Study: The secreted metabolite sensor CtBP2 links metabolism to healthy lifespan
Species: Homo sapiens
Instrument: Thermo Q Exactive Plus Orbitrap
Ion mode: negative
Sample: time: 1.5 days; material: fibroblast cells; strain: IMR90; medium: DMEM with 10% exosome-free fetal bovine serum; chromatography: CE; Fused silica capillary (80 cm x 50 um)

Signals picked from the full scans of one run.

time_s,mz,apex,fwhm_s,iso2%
425,96.969,8.6e5,5,-
428,78.959,5.1e5,4,-
428,664.117,3.0e5,4,5
434,96.969,8.0e5,7,-
434,305.068,5.0e6,4,-
434,611.145,3.8e6,4,8
434,709.121,7.7e5,5,2
434,306.066,4.4e5,4,-
435,96.969,6.2e5,4,-
435,78.959,4.9e5,4,-
439,96.969,8.6e5,6,-
441,606.074,5.4e6,4,4
441,704.050,6.4e5,5,6
442,302.533,3.0e6,4,-
442,563.068,3.7e5,4,4
443,231.069,6.7e5,3,4
445,78.959,5.0e5,3,-
446,78.959,5.7e5,4,-
447,96.969,8.7e5,3,-
447,78.959,5.0e5,3,-
451,96.969,8.4e5,3,-
452,565.048,1.7e6,6,4
452,78.959,4.7e5,7,-
452,282.020,4.3e5,6,-
452,96.970,6.9e5,2,-
454,146.046,3.2e6,2,-
456,147.049,4.1e5,3,-
458,146.046,1.1e7,3,-
458,102.056,3.9e5,5,-
460,146.046,1.5e7,3,-
460,128.035,3.8e5,5,1
461,146.046,1.9e7,3,1
461,293.099,1.1e6,5,1
461,244.023,9.4e5,10,2
461,102.056,5.5e5,4,-
461,128.035,4.7e5,2,1
462,192.033,3.1e6,2,4
462,385.074,3.3e5,2,-
463,290.010,3.1e5,2,-
466,78.959,5.7e5,3,-
466,96.969,9.4e5,5,-
468,78.959,5.4e5,3,-
468,96.969,8.7e5,3,-
470,96.970,7.8e5,3,-
471,96.969,8.6e5,4,-
476,96.969,8.6e5,3,-
476,78.959,5.7e5,9,-
479,132.030,1.5e6,2,-
480,132.030,2.7e6,3,1
480,230.007,3.0e5,4,2
482,135.030,3.4e5,4,3
483,96.969,8.6e5,5,-
484,78.959,5.4e5,3,-
485,78.959,5.3e5,2,-
487,78.959,5.7e5,7,-
489,194.946,3.0e5,130,-
490,96.969,9.2e5,3,-
491,226.012,3.9e5,2,-
492,128.035,2.5e6,4,1
494,78.959,5.1e5,2,-
494,96.970,8.7e5,7,-
495,78.959,5.6e5,10,-
496,78.959,5.1e5,2,-
496,129.056,3.1e5,5,1
497,129.056,3.2e5,3,1
499,96.970,8.2e5,3,-
501,96.970,8.7e5,3,-
502,78.959,5.6e5,4,-
503,96.969,8.7e5,3,-
506,78.959,5.1e5,2,-
507,78.959,5.6e5,3,-
508,96.970,9.3e5,6,-
508,78.959,5.5e5,5,-
509,78.959,5.5e5,2,-
511,96.970,8.3e5,3,-
512,78.959,5.2e5,3,-
513,96.970,8.7e5,4,-
513,78.959,5.7e5,3,-
516,78.959,5.5e5,3,-
517,96.969,9.1e5,2,-
518,96.970,8.8e5,4,-
518,78.959,5.7e5,3,-
519,96.969,9.9e5,6,-
521,78.959,6.0e5,7,-
521,96.970,8.0e5,2,-
526,96.969,8.8e5,4,-
528,78.959,5.5e5,2,-
529,96.970,9.6e5,5,-
529,78.959,5.8e5,7,-
531,96.970,8.7e5,2,-
533,96.969,9.0e5,3,-
534,78.959,5.6e5,3,-
535,96.970,8.7e5,2,-
536,78.959,5.4e5,2,-
539,96.970,9.3e5,6,-
539,78.959,5.7e5,2,-
541,78.959,5.1e5,2,-
542,78.959,5.8e5,2,-
548,96.970,9.5e5,8,-
549,96.970,8.6e5,2,-
550,96.970,8.8e5,3,-
551,89.024,1.5e6,2,-
552,89.024,2.8e6,3,-
553,89.024,4.1e6,2,-
554,89.024,6.8e6,2,1
555,96.969,9.6e5,6,-
555,89.024,7.5e6,2,1
556,89.024,8.7e6,3,-
556,96.970,9.8e5,2,-
557,426.022,1.8e6,3,2
557,78.959,6.5e5,8,-
557,523.998,3.7e5,3,3
557,96.970,9.2e5,3,-
558,96.970,8.6e5,3,-
560,96.970,9.1e5,3,-
561,78.959,5.4e5,3,-
562,78.959,5.4e5,2,-
563,78.959,5.9e5,5,-
564,579.027,9.4e5,5,5
564,289.010,3.3e5,5,-
567,96.969,8.9e5,2,-
567,78.959,5.4e5,2,-
569,96.970,9.5e5,5,-
569,78.959,6.1e5,7,-
573,96.969,9.0e5,3,-
575,96.970,9.0e5,7,-
576,78.959,6.3e5,3,-
577,78.959,8.2e5,5,-
580,78.959,9.8e5,7,-
580,521.983,1.9e6,6,3
580,442.017,8.4e5,6,2
580,619.960,4.9e5,6,3
581,260.488,2.9e5,6,-
584,96.969,8.9e5,7,-
585,96.969,9.4e5,3,-
590,78.959,7.3e5,3,-
594,78.959,1.7e6,5,-
595,78.959,1.9e6,3,-
596,505.988,1.2e7,6,3
596,426.022,4.9e6,6,2
596,252.490,3.3e6,6,-
596,78.959,2.3e6,4,-
596,1012.984,6.7e5,4,5
596,252.992,3.8e5,6,-
596,808.474,3.5e5,5,2
597,603.965,1.5e6,8,5
600,78.959,6.2e5,3,-
602,96.969,9.9e5,3,-
602,78.959,6.2e5,4,-
605,78.959,5.9e5,7,-
607,96.969,9.8e5,5,-
608,96.970,8.6e5,3,-
611,78.959,6.0e5,4,-
613,96.969,9.3e5,7,-
614,78.959,6.2e5,3,-
614,171.006,3.1e5,5,1
618,78.959,6.8e5,5,-
619,96.969,8.7e5,5,-
620,78.959,1.3e6,3,-
622,78.959,1.5e6,5,-
622,481.977,1.1e6,6,3
622,96.969,7.4e5,4,-
622,210.028,2.3e6,5,1
622,421.064,1.0e6,4,2
622,402.011,5.8e5,6,2
622,519.041,4.7e5,5,3
622,632.099,3.5e5,4,3
623,308.005,4.0e5,6,2
627,96.969,9.3e5,6,-
629,96.970,8.4e5,2,-
630,482.961,3.5e6,6,3
630,402.995,1.4e6,5,3
630,78.959,1.0e6,5,-
630,580.938,7.6e5,6,5
630,240.977,8.1e5,5,-
632,78.959,1.0e6,4,-
633,96.969,8.8e5,3,-
634,96.969,8.8e5,3,-
635,96.970,1.0e6,3,-
638,96.969,9.8e5,2,-
638,78.959,6.3e5,6,-
640,96.969,1.0e6,4,-
642,78.959,6.5e5,5,-
643,96.969,1.0e6,2,-
645,78.959,5.8e5,2,-
645,96.970,9.5e5,5,-
646,96.970,9.0e5,2,-
647,78.959,6.0e5,2,-
649,78.959,5.9e5,2,-
650,96.970,9.9e5,3,-
650,78.959,6.2e5,4,-
651,78.959,5.9e5,2,-
652,78.959,6.0e5,3,-
652,96.970,9.7e5,4,-
653,96.970,1.0e6,4,-
653,78.959,6.1e5,2,-
656,78.959,6.3e5,4,-
658,78.959,6.1e5,4,-
661,96.969,9.9e5,8,-
662,96.969,1.1e6,3,-
